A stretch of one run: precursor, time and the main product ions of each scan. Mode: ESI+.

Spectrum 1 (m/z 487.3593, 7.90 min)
109.0998 9
129.0685 8
161.0537 10
210.9949 5
242.2106 9
245.2238 10
247.0514 7
249.1429 14
256.0458 5
284.2890 11
299.2859 8
311.1977 10
313.2736 11
318.1265 10
319.2869 6
347.2191 8
347.2599 6
378.2994 6
382.8598 8
415.2928 7
428.2047 6
433.3164 9
447.4154 9
487.3607 100

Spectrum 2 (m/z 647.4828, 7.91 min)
126.9947 6
167.8366 7
184.0731 71
184.8662 5
185.0771 10
198.1287 6
201.0860 8
204.0509 7
221.1777 6
236.0108 6
248.1086 5
257.9323 8
272.1214 6
304.2481 7
313.2750 6
317.2049 16
318.2067 5
319.2213 35
320.2307 7
321.2401 100
321.3112 6
322.2437 18
323.2481 11
347.2502 7
351.2515 31
352.2559 14
461.3254 8
585.3190 6

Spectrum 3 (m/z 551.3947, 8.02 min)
112.0292 20
190.0400 21
195.0712 21
197.1158 37
201.0776 18
206.1262 34
215.1064 22
215.1298 19
229.0363 18
243.1416 44
252.1359 18
257.0330 18
263.2335 18
264.2375 18
288.9940 20
333.2284 18
337.2054 50
338.2155 23
350.1145 19
369.3256 22
374.2590 73
374.7612 100
375.2606 25
375.7675 35
377.3259 18
393.2422 18
494.2924 18
548.3658 24

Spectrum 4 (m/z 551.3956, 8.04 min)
112.0250 12
124.1237 10
137.0264 9
137.1357 11
149.0172 9
167.0188 10
206.1264 16
243.1434 25
243.1739 9
245.1369 8
302.1992 9
310.0981 10
337.2032 9
337.2722 11
338.2914 9
369.3563 9
374.2575 100
374.7520 9
374.8319 10
375.2595 9
377.1948 9
377.2643 9
409.2229 8
477.3806 9
526.2783 9
531.3203 9
535.3233 8
549.3414 11

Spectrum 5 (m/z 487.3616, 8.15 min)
79.0503 13
97.0590 10
132.1008 8
133.1126 11
136.0435 8
171.0527 7
189.0626 10
199.1510 7
217.1049 10
256.2587 11
257.3162 10
258.1683 10
287.1952 8
301.1524 8
329.1833 8
334.1719 13
337.2130 8
345.1623 12
353.3087 11
387.3728 8
399.2545 6
426.0843 11
431.2990 7
445.2647 9
467.2233 7
482.1647 5
485.3125 6
487.3569 100

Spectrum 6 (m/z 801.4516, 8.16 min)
90.9748 13
134.1144 15
184.0739 100
229.7495 17
233.0060 14
243.0215 15
245.0181 17
299.0817 22
307.2369 14
335.1683 14
337.2736 20
355.2132 13
377.2592 38
379.2640 17
399.2386 13
405.2147 16
408.1571 14
409.1994 21
410.1917 20
411.2006 66
412.2038 21
413.2021 15
414.2010 14
445.1895 17
446.3014 16
449.3722 17
467.2147 15
797.5134 14

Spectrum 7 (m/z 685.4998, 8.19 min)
147.1159 3
149.1311 4
162.0088 3
165.1512 4
176.7887 3
184.0737 10
219.0662 4
222.1308 4
227.0611 3
251.9812 4
329.1297 3
329.2199 3
330.9353 4
331.2238 100
331.2906 3
332.2252 32
333.2376 9
334.1736 3
334.2379 3
335.1943 3
335.2571 3
374.2162 3
375.2578 4
377.2685 17
379.2242 3
418.2107 3
508.3341 4
603.4542 3

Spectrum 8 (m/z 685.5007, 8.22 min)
86.8718 5
109.1007 6
113.0940 6
148.0454 4
151.0891 5
168.9973 4
171.1022 5
184.0704 10
187.1325 5
225.8732 4
278.2181 6
304.7647 5
313.1502 4
331.2247 100
332.1547 5
332.2265 26
333.0683 7
333.2397 7
335.2516 8
337.2679 4
375.1415 4
377.2585 8
377.2930 10
379.2879 8
379.3244 4
403.2804 5
628.3261 5
683.4395 5

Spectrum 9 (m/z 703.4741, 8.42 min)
147.1180 7
161.8289 6
184.0736 17
227.1176 7
319.2261 10
321.1931 6
335.2180 25
335.2535 7
371.2481 13
373.2112 70
373.2561 6
373.3239 7
374.2117 41
376.1483 6
377.2541 10
378.3384 13
385.1692 6
389.2607 6
392.2491 6
405.2906 6
507.2849 10
525.2515 6
545.4046 7
578.3755 6
700.4389 6
701.3983 7
701.4575 14
703.4758 100

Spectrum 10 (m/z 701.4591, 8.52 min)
86.0954 12
97.1042 10
146.0785 12
155.1106 11
162.0872 9
169.0880 15
184.0729 52
233.1550 9
295.1223 12
305.2406 11
333.2248 14
335.2220 14
342.9836 11
347.2859 11
348.1792 11
349.0217 14
349.2716 19
359.2714 14
389.2849 11
463.3135 10
475.3628 9
521.3309 13
647.5904 14
667.4127 10
680.4270 10
681.3918 9
699.4518 14
701.4574 100

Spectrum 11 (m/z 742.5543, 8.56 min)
247.2426 4
253.1392 10
265.2506 11
273.1816 5
339.2883 6
339.3267 5
379.2822 22
380.2849 8
381.2842 11
382.2898 12
383.2956 4
383.7609 6
384.1939 15
384.2689 10
385.1892 9
385.2582 100
385.3167 5
385.7623 38
386.2585 88
386.7642 16
387.2554 20
387.7572 5
413.2196 15
414.4101 5
415.2246 7
416.2105 5
739.4437 5
740.4446 5

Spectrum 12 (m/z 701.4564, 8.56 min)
133.1013 13
175.1169 13
184.0726 39
191.0744 11
219.1602 16
264.2599 12
284.1616 13
311.7485 16
332.2021 11
333.1988 12
333.2325 12
334.2523 12
335.2178 18
345.2464 22
347.2604 15
349.2127 29
349.2717 17
351.2646 13
367.2045 12
379.2795 12
391.3367 12
394.3568 12
400.1452 11
477.3020 16
547.3848 11
556.3461 12
699.4497 14
701.4565 100

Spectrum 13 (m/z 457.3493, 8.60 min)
86.1008 10
97.1001 10
151.1135 7
155.0907 11
176.9788 12
189.0709 11
193.1572 12
221.2189 12
233.1881 9
233.2215 11
234.2274 13
247.2449 9
265.2526 10
279.2436 11
285.2346 11
303.3781 11
337.2679 14
339.2970 10
349.3073 12
373.2396 11
395.9053 12
421.3053 8
421.7624 10
423.2988 9
440.3623 8
454.9349 10
455.3717 8
457.3503 100

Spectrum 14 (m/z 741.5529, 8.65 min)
247.2395 5
253.1344 4
265.2518 22
266.2567 10
283.2598 4
339.2881 18
340.2908 4
357.3013 7
371.1706 3
379.2814 54
380.2847 100
381.2883 81
382.2899 14
383.2971 3
383.7662 3
385.2593 45
385.7617 22
386.2603 18
386.7579 12
387.2586 8
410.2114 3
413.2198 33
414.2208 8
415.2181 12
416.2166 4
417.2107 4
563.9073 5
737.5302 4

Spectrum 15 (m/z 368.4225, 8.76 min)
95.0854 9
108.0899 11
120.0842 10
123.1179 11
131.1659 8
140.0656 11
155.0017 12
171.0321 11
183.1889 14
184.1696 10
184.8878 14
205.0517 11
205.1143 11
225.1211 11
268.2560 12
274.8302 10
282.3316 15
324.2218 20
324.3262 48
325.3317 12
349.3151 14
366.3783 9
368.4250 100

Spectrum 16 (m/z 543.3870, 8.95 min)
95.0833 11
97.0982 11
102.0890 9
105.0853 16
109.1048 9
118.0840 11
123.1178 9
133.1034 10
186.9989 9
219.7784 8
243.1176 8
256.2682 14
275.0441 10
282.2979 10
284.2753 10
354.2024 10
355.2806 14
359.0788 11
406.3038 10
412.0135 9
424.8420 10
425.3297 11
469.1890 12
494.0044 12
524.7507 8
536.7950 11
541.3781 10
543.3823 100

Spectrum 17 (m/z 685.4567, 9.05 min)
103.0373 8
148.0334 8
157.1248 9
165.1152 9
166.1616 10
177.1641 10
206.1461 9
264.2791 9
273.1848 8
275.2091 11
281.0603 9
335.2086 8
336.2539 8
339.3064 10
340.9652 9
342.3247 10
371.1573 10
374.2546 8
392.2514 10
392.4837 9
407.1860 10
449.1576 8
485.2866 8
572.4300 9
643.4485 9
682.3879 9
683.4579 10
685.4591 100

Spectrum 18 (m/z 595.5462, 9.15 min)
77.0029 9
97.1001 10
103.0533 9
113.0776 14
115.0600 10
117.0430 9
117.0733 10
118.0862 9
131.0906 9
132.0574 10
140.0630 9
155.0857 9
238.1530 8
247.2448 9
309.3416 11
310.3113 13
312.3156 10
339.2859 8
427.1489 12
505.7148 9
549.3439 9
577.4677 9
577.5385 19
577.6301 9
578.5830 9
579.5302 12
593.3971 9
595.5468 100

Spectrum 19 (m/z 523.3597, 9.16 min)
92.1140 7
99.1182 9
181.0533 7
184.9037 7
198.0206 7
209.1219 8
211.0929 30
227.1295 7
238.9635 7
242.0710 8
242.8727 8
254.0644 8
254.2831 8
254.9333 6
257.9511 7
262.1310 6
267.1205 12
313.2718 18
341.1851 7
356.2966 8
393.2201 8
400.1883 7
441.3512 7
441.4180 11
442.3540 7
515.9265 9
521.3421 8
523.3583 100

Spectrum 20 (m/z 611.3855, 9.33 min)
80.9171 18
87.0365 16
88.0431 13
184.8959 11
200.1231 14
201.1226 15
203.1263 14
206.1348 16
221.1304 11
229.1385 13
243.0961 12
278.2150 12
321.1614 13
334.9649 13
353.2413 14
392.2559 12
417.2557 11
421.3506 15
424.3822 11
424.4697 12
447.3038 27
448.3030 12
475.2916 14
505.3266 11
508.1053 11
571.3797 11
609.4178 12
611.3853 100

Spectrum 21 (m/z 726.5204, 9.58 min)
106.9664 3
117.0911 6
118.0992 3
146.1096 3
184.0723 4
186.1240 5
200.1173 3
215.1482 4
223.1687 3
233.1792 3
247.1355 3
273.1847 7
273.2110 3
274.1976 4
467.0516 3
575.8402 3
664.4550 4
665.4517 3
684.1440 3
685.4335 100
685.5342 4
685.5488 5
686.2514 3
686.4383 64
686.5364 7
687.4418 15
692.0595 3
703.4406 4

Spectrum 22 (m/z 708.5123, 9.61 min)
97.0649 12
117.0947 11
155.0882 10
177.1165 12
184.8823 10
226.9500 11
243.8435 11
301.1491 13
317.9455 12
381.2991 12
481.2444 14
495.2672 71
496.2550 16
497.2795 12
544.3981 12
551.3272 100
552.3284 41
553.3325 11
607.0578 13
607.3909 90
608.3902 17
609.3859 18
663.4537 67
664.4525 41
665.4570 15
689.4683 11
705.4142 10
705.5183 13

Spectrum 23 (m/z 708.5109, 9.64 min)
118.0970 17
150.9791 16
184.0763 13
191.1023 13
246.9324 18
277.1547 17
279.2302 15
337.2700 17
370.2232 12
370.9427 14
407.1256 12
419.2228 12
441.0716 13
483.4925 18
495.2633 43
496.2647 35
551.3289 58
551.4197 20
552.3320 21
553.3173 17
607.3400 13
607.3897 100
608.3942 58
663.3762 13
663.4503 79
664.4514 56
665.4600 16
687.4709 13

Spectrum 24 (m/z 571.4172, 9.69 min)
103.0494 9
109.0385 10
117.0926 12
131.0748 8
133.0760 10
146.9133 9
162.9056 8
171.1023 10
177.1124 7
185.0717 8
215.1121 7
241.1012 10
269.1749 8
277.1715 10
279.2039 8
284.8087 8
293.1414 9
310.2025 7
317.8570 7
421.2281 12
446.2976 8
460.1269 10
483.3488 8
543.4480 8
568.5627 9
569.3240 8
569.4075 7
571.4163 100

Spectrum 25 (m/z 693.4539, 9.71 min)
189.1112 8
211.0911 18
223.0975 8
226.1064 7
237.1236 9
263.1559 8
285.8126 8
321.2353 8
323.1488 8
341.0975 10
353.2269 9
354.9887 12
365.1920 7
377.2793 10
381.1891 7
417.2313 7
437.2116 15
465.2922 7
551.3386 7
555.4366 9
577.4396 7
663.4569 13
673.4446 9
689.4905 8
690.4618 7
691.4530 16
691.4942 15
693.4520 100

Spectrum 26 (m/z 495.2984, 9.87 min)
158.9691 11
184.0804 12
209.1870 14
246.9075 15
259.1627 11
266.2508 11
283.1737 13
284.8061 11
285.8192 11
308.9817 11
310.8346 14
336.8008 11
351.2047 14
379.7697 12
381.8029 12
404.3589 15
408.7960 12
420.2656 11
426.7935 11
439.0244 11
444.7994 11
450.3294 12
454.9689 14
471.7934 12
493.2051 15
493.2451 11
493.3880 12
495.2990 100

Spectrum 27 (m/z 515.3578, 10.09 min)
101.0613 12
133.9672 10
143.1548 7
183.9510 11
190.9067 7
209.1164 15
216.7917 11
227.8583 7
239.7387 7
244.8347 7
245.7999 8
256.2620 10
287.1987 8
325.8055 9
343.1858 12
347.2818 9
385.2475 9
415.8111 9
426.7659 10
431.2331 10
455.1343 7
467.3567 8
469.3143 12
470.3007 8
471.7848 8
513.4282 9
513.4871 16
515.3568 100

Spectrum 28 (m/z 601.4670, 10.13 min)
49.9393 7
80.9440 8
99.0790 8
173.1604 8
192.8981 9
205.1887 12
221.1545 7
242.2883 11
246.8862 10
246.9425 7
257.7987 10
279.0883 9
283.1812 7
302.2236 9
302.9602 8
312.3038 8
371.2412 10
433.3338 8
457.2668 7
489.2281 10
529.4255 8
537.5106 7
543.2545 9
548.8751 8
554.4404 9
582.4961 8
599.5693 9
601.4628 100

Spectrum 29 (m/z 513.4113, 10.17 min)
88.0747 13
102.0872 10
188.9044 13
235.0529 9
249.1963 10
283.2571 9
284.8524 10
285.8094 12
289.1866 10
317.0426 15
317.8430 10
322.1541 12
336.8057 10
343.1346 9
381.7968 12
382.8016 10
389.3085 11
397.0141 10
436.1806 13
449.4210 11
467.4088 12
469.2973 10
487.8258 12
488.8185 9
511.3593 11
511.3997 18
511.6515 10
513.4124 100

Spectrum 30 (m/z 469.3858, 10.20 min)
80.9510 9
127.0348 10
135.0045 10
137.0028 11
140.9585 8
154.0798 10
160.9148 12
172.1177 10
173.1258 13
186.9584 8
192.1142 9
220.8878 7
249.0422 10
251.8136 8
268.2785 7
301.1421 6
350.2962 10
353.2975 10
355.1420 8
361.3462 9
381.3284 11
407.2339 7
426.2074 8
462.8851 10
466.3643 7
466.7808 13
467.3032 12
469.3872 100

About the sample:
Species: Mus musculus
Mass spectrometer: maXis
Extract: ethanol-water (9:1)
Sex: female
Health: healthy
Genotype: specific pathogen free
Method: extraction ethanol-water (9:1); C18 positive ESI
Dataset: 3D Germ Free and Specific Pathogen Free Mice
